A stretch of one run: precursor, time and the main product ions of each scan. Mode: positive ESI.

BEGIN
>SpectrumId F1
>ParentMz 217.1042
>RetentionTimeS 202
Peak m/z;Abund
217.1074;1.00
105.0335;0.49
215.0226;0.37
197.0181;0.35
139.0797;0.31
214.9707;0.23
105.0043;0.21
183.0963;0.19
202.0676;0.15
160.9911;0.12
105.1178;0.06
END

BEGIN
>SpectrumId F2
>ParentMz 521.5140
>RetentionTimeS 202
Peak m/z;Abund
337.1009;1.00
480.4222;0.34
365.1379;0.33
451.9801;0.27
233.0767;0.25
292.9295;0.24
507.4633;0.24
340.9338;0.22
95.0130;0.21
433.9543;0.20
498.4802;0.20
206.9543;0.20
337.2085;0.20
248.9991;0.19
END

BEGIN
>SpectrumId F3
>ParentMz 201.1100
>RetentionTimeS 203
Peak m/z;Abund
129.0535;1.00
87.0377;0.56
101.0607;0.50
93.0729;0.46
183.0959;0.43
END

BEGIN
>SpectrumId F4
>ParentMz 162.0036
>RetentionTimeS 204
Peak m/z;Abund
105.0337;1.00
89.0568;0.39
135.1107;0.28
121.0713;0.20
107.0641;0.18
125.0931;0.16
116.9628;0.08
END

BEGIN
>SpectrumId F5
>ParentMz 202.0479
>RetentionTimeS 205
Peak m/z;Abund
202.0502;1.00
117.0786;0.18
114.0926;0.18
129.0505;0.18
173.0531;0.15
173.1317;0.15
177.9774;0.13
189.0249;0.09
107.0838;0.09
END

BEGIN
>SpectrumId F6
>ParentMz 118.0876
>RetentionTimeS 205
Peak m/z;Abund
118.0845;1.00
117.0887;0.28
118.3337;0.06
118.5485;0.05
END

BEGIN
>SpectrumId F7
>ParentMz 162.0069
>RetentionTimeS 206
Peak m/z;Abund
105.0367;1.00
107.0738;0.60
89.0637;0.27
101.0569;0.24
154.9680;0.20
END

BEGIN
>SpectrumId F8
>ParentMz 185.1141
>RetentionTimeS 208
Peak m/z;Abund
185.1125;1.00
163.1151;0.14
181.1237;0.12
127.0842;0.03
99.0812;0.03
167.0994;0.03
115.9988;0.03
125.0640;0.03
101.0453;0.03
181.0338;0.02
163.0756;0.02
145.0768;0.02
END

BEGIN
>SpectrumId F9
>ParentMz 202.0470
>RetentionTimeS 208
Peak m/z;Abund
202.0494;1.00
111.0412;0.19
186.1170;0.18
139.1097;0.15
127.1083;0.12
142.0888;0.11
184.1035;0.10
167.0427;0.05
END

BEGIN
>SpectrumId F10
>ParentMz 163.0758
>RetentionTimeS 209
Peak m/z;Abund
163.0733;1.00
105.0300;0.22
102.0952;0.06
101.0882;0.05
END

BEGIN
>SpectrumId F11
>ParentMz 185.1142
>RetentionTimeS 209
Peak m/z;Abund
185.1139;1.00
163.1143;0.10
181.1196;0.09
123.0827;0.07
99.0627;0.05
162.0078;0.04
163.0266;0.04
173.1136;0.04
145.1086;0.03
141.0972;0.03
179.1045;0.03
105.0043;0.03
159.0025;0.03
163.0480;0.01
END

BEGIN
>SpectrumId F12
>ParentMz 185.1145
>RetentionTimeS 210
Peak m/z;Abund
185.1147;1.00
163.1134;0.20
181.1278;0.11
161.0974;0.05
164.0997;0.04
162.0108;0.04
163.0522;0.03
167.0648;0.03
179.1099;0.03
163.0829;0.03
178.9838;0.02
160.9836;0.02
181.0318;0.01
162.2068;0.01
END

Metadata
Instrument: maXis
Run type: blank
Method: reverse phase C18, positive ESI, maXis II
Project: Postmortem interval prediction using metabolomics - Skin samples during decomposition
